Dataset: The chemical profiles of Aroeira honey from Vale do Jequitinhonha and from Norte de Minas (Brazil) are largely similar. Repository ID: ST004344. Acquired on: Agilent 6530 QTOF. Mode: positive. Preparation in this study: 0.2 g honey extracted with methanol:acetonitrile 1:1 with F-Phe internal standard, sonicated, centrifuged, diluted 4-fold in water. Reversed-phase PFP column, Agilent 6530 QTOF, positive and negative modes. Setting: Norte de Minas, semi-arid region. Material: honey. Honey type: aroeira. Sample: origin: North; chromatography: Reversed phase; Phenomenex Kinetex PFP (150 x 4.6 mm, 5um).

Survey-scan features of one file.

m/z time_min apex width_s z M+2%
195.135 10.85 1.3e3 4 - -
159.116 10.85 1.2e3 5 - -
213.041 10.85 1.1e3 6 - -
267.111 10.86 3.0e3 21 - -
123.078 10.86 1.5e3 6 - -
309.128 10.86 1.3e3 5 - -
145.099 10.86 1.2e3 9 - -
348.085 10.86 1.2e3 22 - -
401.112 10.86 1.2e3 5 - -
181.120 10.86 1.4e3 5 - -
150.125 10.86 1.3e3 19 - -
153.087 10.86 1.2e3 4 - -
268.112 10.86 1.0e3 4 - -
241.943 10.87 2.0e3 35 - -
278.081 10.87 1.7e3 5 - -
363.112 10.88 1.4e3 13 - -
127.036 10.88 1.1e3 10 - -
365.116 10.89 4.0e3 2 - -
315.158 10.89 2.0e3 5 - -
279.157 10.89 1.6e3 20 - -
356.173 10.89 1.6e3 5 - -
271.115 10.89 1.5e3 8 - -
275.138 10.89 1.4e3 5 - -
323.139 10.89 1.0e3 3 - -
352.210 10.90 4.4e3 5 1 -
121.027 10.90 2.6e3 31 - -
253.102 10.90 2.0e3 3 - -
265.103 10.90 1.5e3 18 - -
241.107 10.90 1.4e3 3 - -
116.974 10.90 1.4e3 15 - -
282.123 10.90 1.4e3 4 - -
348.125 10.90 1.2e3 4 - -
409.088 10.91 2.2e3 19 - -
167.105 10.91 1.8e3 14 - -
363.166 10.91 1.5e3 11 - -
489.065 10.91 1.0e3 11 - -
439.184 10.91 3.0e3 4 1 -
357.187 10.91 1.5e3 8 - -
365.184 10.91 1.2e3 6 - -
449.792 10.91 1.1e3 9 - -
217.046 10.92 2.2e3 16 - -
175.005 10.92 2.0e3 5 - -
195.098 10.92 1.6e3 6 - -
441.295 10.92 1.4e3 19 - -
221.044 10.92 1.3e3 12 - -
121.062 10.93 3.0e3 3 - -
372.216 10.93 2.0e3 9 - -
241.100 10.93 1.7e3 5 - -
428.104 10.93 1.4e3 12 - -
261.128 10.93 1.3e3 12 - -
347.202 10.94 3.3e3 15 - -
369.150 10.94 2.1e3 6 - -
100.955 10.94 1.9e3 41 - -
315.154 10.94 1.8e3 12 - -
238.120 10.94 1.2e3 4 - -
151.074 10.94 1.2e3 19 - -
613.339 10.95 4.9e3 4 1 -
318.163 10.95 2.9e3 5 - -
344.132 10.95 1.7e3 5 - -
114.091 10.95 1.2e3 38 - -
428.100 10.95 1.2e3 10 - -
268.063 10.95 1.2e3 7 - -
425.171 10.95 1.1e3 16 - -
484.177 10.95 1.0e3 9 - -
118.084 10.96 2.9e3 23 - -
386.147 10.96 2.3e3 5 - -
360.111 10.96 2.0e3 6 - -
253.105 10.96 1.6e3 3 - -
327.144 10.96 1.5e3 5 - -
441.799 10.96 1.5e3 81 - -
325.267 10.96 1.3e3 11 - -
489.071 10.96 1.1e3 8 - -
347.083 10.96 3.7e3 34 - -
389.149 10.96 2.1e3 5 - -
203.105 10.96 1.9e3 5 - -
227.107 10.96 1.7e3 4 - -
205.084 10.96 1.6e3 5 - -
193.048 10.96 1.4e3 16 - -
326.146 10.96 1.4e3 3 - -
323.141 10.96 1.3e3 5 - -
427.099 10.97 4.7e3 17 - -
245.116 10.97 2.3e3 3 - -
376.082 10.97 1.7e3 4 - -
352.095 10.97 1.3e3 21 - -
177.089 10.97 1.3e3 4 - -
377.041 10.97 1.3e3 5 - -
163.072 10.97 1.3e3 7 - -
473.827 10.97 1.2e3 25 - -
282.111 10.97 1.1e3 3 - -
325.103 10.98 4.2e3 4 - -
256.107 10.98 2.5e3 4 - -
233.117 10.98 1.9e3 4 - -
344.135 10.98 1.6e3 5 - -
283.114 10.98 1.5e3 8 - -
360.176 10.98 1.4e3 5 - -
280.152 10.98 1.2e3 7 - -
265.025 10.98 1.2e3 6 - -
239.125 10.98 1.1e3 7 - -
241.067 10.99 1.6e3 3 - -
279.154 10.99 1.6e3 3 - -
149.095 10.99 1.4e3 15 - -
217.118 10.99 1.2e3 5 - -
188.072 10.99 1.1e3 2 - -
197.116 10.99 1.1e3 7 - -
371.165 11.00 2.8e3 8 1 -
149.054 11.00 1.9e3 4 - -
187.085 11.00 1.9e3 9 - -
293.127 11.00 1.7e3 7 - -
147.078 11.00 1.4e3 7 - -
321.129 11.01 4.5e3 4 1 -
373.181 11.01 2.1e3 7 - -
112.954 11.01 1.7e3 13 - -
247.128 11.02 4.3e3 6 - -
207.136 11.02 1.3e3 4 - -
189.125 11.02 1.9e3 6 - -
278.134 11.02 1.4e3 5 - -
147.115 11.02 1.4e3 5 - -
475.322 11.02 1.3e3 5 - -
281.136 11.03 2.7e3 6 - -
275.118 11.03 1.7e3 6 - -
201.123 11.03 1.6e3 21 - -
408.154 11.03 1.4e3 5 - -
133.098 11.03 1.2e3 9 - -
185.069 11.03 1.1e3 4 - -
241.942 11.05 2.3e3 30 - -
265.021 11.05 1.7e3 26 - -
149.092 11.05 1.5e3 4 - -
280.097 11.05 1.3e3 5 - -
471.180 11.05 1.1e3 11 - -
323.137 11.06 4.6e3 5 - -
227.116 11.06 3.3e3 4 - -
335.097 11.06 2.7e3 12 - -
271.083 11.06 1.1e3 4 - -
160.075 11.06 1.1e3 9 - -
344.147 11.07 3.1e3 4 - -
205.096 11.07 2.2e3 5 - -
113.962 11.07 2.1e3 20 - -
307.064 11.07 1.4e3 5 - -
376.128 11.07 1.3e3 4 - -
246.100 11.07 1.3e3 4 - -
516.213 11.07 1.2e3 4 - -
395.194 11.07 1.0e3 5 - -
274.170 11.07 2.0e3 10 - -
307.106 11.07 1.6e3 3 - -
119.024 11.07 1.1e3 3 - -
335.141 11.07 1.1e3 5 - -
216.121 11.07 1.1e3 20 - -
121.062 11.09 3.7e3 9 - -
217.048 11.09 1.7e3 11 - -
263.125 11.09 1.6e3 4 - -
273.098 11.09 1.2e3 4 - -
387.094 11.10 3.5e3 4 - -
228.064 11.10 2.8e3 4 - -
345.151 11.10 2.1e3 8 - -
135.079 11.10 1.6e3 7 - -
291.117 11.10 1.0e3 6 - -
365.110 11.11 4.0e3 4 1 -
221.085 11.11 2.3e3 5 - -
201.078 11.11 1.4e3 11 - -
239.087 11.11 1.2e3 7 - -
116.930 11.11 1.2e3 26 - -
341.149 11.11 1.1e3 15 - -
231.108 11.11 1.1e3 6 - -
118.916 11.12 2.4e3 19 - -
351.133 11.12 2.4e3 6 - -
203.081 11.12 2.0e3 4 - -
186.116 11.12 1.4e3 7 - -
201.121 11.12 1.4e3 16 - -
175.082 11.12 1.3e3 3 - -
327.141 11.12 1.3e3 3 - -
375.189 11.12 1.2e3 4 - -
134.890 11.12 1.2e3 21 - -
305.096 11.12 1.0e3 9 - -
391.127 11.13 1.6e3 5 - -
109.069 11.13 1.4e3 8 - -
285.129 11.13 2.9e3 4 - -
146.059 11.13 1.6e3 7 - -
136.110 11.13 1.4e3 5 - -
299.105 11.13 1.3e3 3 - -
245.135 11.13 1.3e3 5 - -
305.154 11.13 1.1e3 11 - -
420.200 11.14 1.7e3 7 - -
179.067 11.14 1.3e3 20 - -
278.133 11.15 3.0e3 2 - -
287.145 11.15 2.2e3 18 - -
120.043 11.15 1.6e3 6 - -
348.121 11.15 1.5e3 5 - -
210.145 11.15 1.3e3 3 - -
192.135 11.15 1.1e3 4 - -
105.068 11.16 3.2e3 5 - -
148.037 11.16 1.7e3 6 - -
444.241 11.16 1.4e3 5 - -
160.075 11.16 1.3e3 9 - -
261.128 11.16 1.1e3 7 - -
449.197 11.17 4.6e3 4 1 -
162.053 11.17 1.5e3 9 - -
223.066 11.17 1.4e3 3 - -
399.147 11.17 1.3e3 5 - -
348.159 11.17 1.1e3 6 - -
123.115 11.18 3.4e3 7 - -
657.366 11.18 3.0e3 5 1 -
340.176 11.18 3.0e3 5 - -
321.125 11.18 2.8e3 4 - -
415.126 11.18 2.1e3 6 - -
116.974 11.18 1.6e3 22 - -
158.059 11.18 1.4e3 8 - -
151.109 11.18 5.0e3 5 - -
553.282 11.18 4.3e3 4 1 -
331.174 11.18 2.2e3 5 - -
169.120 11.18 2.2e3 5 - -
313.166 11.18 1.4e3 5 - -
229.139 11.18 1.4e3 9 - -
165.054 11.18 1.2e3 7 - -
209.113 11.18 1.0e3 6 - -
251.088 11.19 2.8e3 5 - -
248.090 11.19 2.4e3 6 - -
517.220 11.19 1.7e3 4 - -
279.156 11.19 1.4e3 35 - -
269.132 11.19 1.3e3 6 - -
217.102 11.19 1.2e3 7 - -
295.152 11.19 1.2e3 6 - -
483.175 11.20 4.2e3 7 1 -
355.161 11.20 2.1e3 6 - -
149.057 11.20 2.0e3 15 - -
350.099 11.20 1.7e3 6 - -
133.097 11.20 1.5e3 2 - -
516.212 11.20 1.3e3 5 - -
311.139 11.20 1.3e3 4 - -
198.127 11.20 1.3e3 11 - -
341.265 11.20 1.3e3 12 - -
269.137 11.20 1.2e3 5 - -
281.135 11.20 1.1e3 5 - -
202.083 11.20 1.0e3 3 - -
445.175 11.21 2.9e3 4 - -
165.089 11.21 2.7e3 6 - -
459.160 11.21 2.1e3 4 1 -
305.061 11.21 1.6e3 5 - -
347.169 11.21 1.4e3 5 - -
303.114 11.21 1.2e3 4 - -
153.090 11.21 1.1e3 6 - -
111.089 11.21 1.1e3 5 - -
347.202 11.21 1.1e3 10 - -
446.176 11.22 1.4e3 5 - -
247.082 11.22 1.1e3 5 - -
160.989 11.23 4.9e3 5 - -
109.064 11.23 2.1e3 3 - -
325.116 11.23 1.3e3 14 - -
128.141 11.23 1.0e3 24 - -
105.031 11.23 1.3e3 15 - -
299.138 11.24 3.8e3 5 - -
360.273 11.24 3.4e3 4 1 -
182.188 11.24 1.9e3 9 - -
144.100 11.24 1.2e3 8 - -
307.114 11.24 1.0e3 4 - -
456.184 11.25 1.3e3 8 - -
489.162 11.25 1.2e3 6 - -
213.136 11.26 3.3e3 4 - -
118.063 11.26 3.2e3 6 - -
315.154 11.26 2.0e3 14 - -
348.084 11.26 1.7e3 12 - -
245.079 11.27 2.0e3 5 - -
135.115 11.27 1.9e3 15 - -
353.300 11.27 1.4e3 9 - -
317.115 11.27 1.2e3 6 - -
255.086 11.27 1.1e3 7 - -
245.075 11.28 2.2e3 4 - -
239.123 11.28 2.1e3 10 - -
144.043 11.29 3.3e3 5 - -
129.100 11.29 1.9e3 9 - -
215.125 11.29 1.4e3 8 - -
167.033 11.29 1.3e3 26 - -
150.125 11.29 1.3e3 15 - -
217.050 11.29 1.2e3 4 - -
200.000 11.29 1.2e3 4 - -
109.066 11.29 1.4e3 10 - -
239.086 11.29 1.1e3 6 - -
109.099 11.30 4.3e3 6 - -
234.147 11.30 1.1e3 9 - -
104.105 11.30 1.1e3 22 - -
253.102 11.31 1.9e3 6 - -
149.093 11.31 1.3e3 11 - -
119.084 11.31 1.1e3 3 - -
446.170 11.32 2.9e3 7 1 -
254.077 11.32 2.9e3 6 - -
277.067 11.32 1.4e3 4 - -
211.129 11.33 3.4e3 4 - -
254.080 11.33 2.5e3 5 - -
373.178 11.33 1.5e3 8 - -
200.105 11.33 1.3e3 4 - -
186.091 11.33 1.2e3 4 - -
442.178 11.33 1.2e3 5 - -
153.126 11.34 3.1e3 8 - -
100.930 11.34 1.5e3 12 - -
308.085 11.34 1.4e3 10 - -
186.148 11.34 1.4e3 4 - -
943.992 11.34 1.4e3 15 - -
373.141 11.34 1.1e3 3 - -
267.116 11.34 3.4e3 6 - -
271.150 11.34 2.2e3 6 - -
348.123 11.34 1.4e3 10 - -
364.230 11.34 1.4e3 4 - -
417.143 11.34 1.3e3 6 - -
268.063 11.35 1.5e3 22 - -
126.966 11.35 1.4e3 14 - -
227.128 11.35 1.3e3 4 - -
127.071 11.35 1.0e3 15 - -
343.139 11.36 1.8e3 8 - -
198.125 11.36 1.6e3 12 - -
141.089 11.36 1.3e3 9 - -
347.165 11.36 1.2e3 5 - -
344.141 11.36 1.2e3 9 - -
179.142 11.36 1.1e3 5 - -
362.190 11.37 3.7e3 4 2 -
161.059 11.37 1.5e3 10 - -
289.129 11.37 1.4e3 7 - -
329.166 11.38 2.8e3 9 - -
369.057 11.38 2.2e3 8 - -
370.171 11.38 1.6e3 4 - -
105.033 11.38 1.1e3 12 - -
329.113 11.38 1.0e3 5 - -
349.098 11.39 4.5e3 42 - -
420.198 11.39 3.0e3 6 1 -
211.062 11.39 1.9e3 5 - -
701.392 11.39 1.7e3 5 - -
467.183 11.39 1.6e3 6 - -
139.110 11.39 1.1e3 11 - -
144.078 11.40 1.3e3 10 - -
349.151 11.40 1.3e3 4 - -
339.111 11.40 1.1e3 4 - -
305.128 11.40 1.0e3 6 - -
302.991 11.40 3.9e3 4 - -
217.033 11.40 3.3e3 5 - -
265.036 11.40 3.1e3 5 - -
264.050 11.40 3.0e3 5 - -
227.010 11.40 2.7e3 4 - -
236.044 11.40 2.2e3 4 - -
315.148 11.40 1.9e3 4 1 -
180.993 11.40 1.7e3 5 - -
240.990 11.40 1.7e3 6 - -
303.140 11.40 1.5e3 3 - -
388.155 11.40 1.5e3 3 - -
186.146 11.40 1.4e3 7 - -
455.098 11.40 1.4e3 4 - -
287.014 11.40 1.3e3 2 - -
147.979 11.40 1.3e3 6 - -
391.137 11.40 1.2e3 7 - -
106.038 11.40 1.1e3 6 - -
559.112 11.41 5.0e3 3 1 -
210.965 11.41 4.7e3 5 - -
385.076 11.41 3.6e3 5 - -
377.084 11.41 3.5e3 5 1 -
221.062 11.41 3.4e3 5 - -
575.089 11.41 3.3e3 4 - -
375.070 11.41 3.0e3 4 - -
597.308 11.41 2.9e3 4 - -
107.046 11.41 2.7e3 6 - -
367.139 11.41 2.5e3 7 - -
455.030 11.41 2.3e3 5 - -
165.051 11.41 2.2e3 9 - -
372.154 11.41 2.2e3 3 - -
163.003 11.41 2.2e3 5 - -
161.023 11.41 2.0e3 4 - -
252.058 11.41 1.9e3 4 - -
194.993 11.41 1.9e3 5 - -
581.106 11.41 1.8e3 4 - -
522.166 11.41 1.8e3 3 - -
523.159 11.41 1.7e3 3 - -
451.017 11.41 1.7e3 5 - -
249.074 11.41 1.5e3 5 - -
399.077 11.41 1.4e3 4 - -
537.197 11.41 1.3e3 4 - -
127.976 11.41 1.3e3 4 - -
441.296 11.41 1.3e3 12 - -
584.161 11.41 1.2e3 2 - -
450.208 11.41 1.2e3 5 - -
327.133 11.41 1.2e3 6 - -
256.962 11.41 1.1e3 3 - -
179.103 11.41 1.1e3 4 - -
220.023 11.42 4.3e3 5 - -
225.013 11.42 4.0e3 6 - -
248.073 11.42 4.0e3 6 - -
193.013 11.42 4.0e3 4 - -
177.990 11.42 3.8e3 5 - -
108.053 11.42 3.6e3 5 - -
439.053 11.42 3.6e3 3 1 -
521.163 11.42 3.1e3 4 - -
389.115 11.42 3.1e3 4 - -
255.116 11.42 2.8e3 5 - -
190.998 11.42 2.7e3 5 - -
178.996 11.42 2.7e3 6 - -
160.987 11.42 2.6e3 5 - -
186.039 11.42 2.6e3 5 - -
237.038 11.42 2.3e3 5 - -
575.160 11.42 2.0e3 4 - -
271.086 11.42 2.0e3 6 - -
222.019 11.42 1.9e3 4 - -
398.117 11.42 1.9e3 5 - -
369.096 11.42 1.9e3 7 - -
249.069 11.42 1.8e3 6 - -
363.112 11.42 1.7e3 10 - -
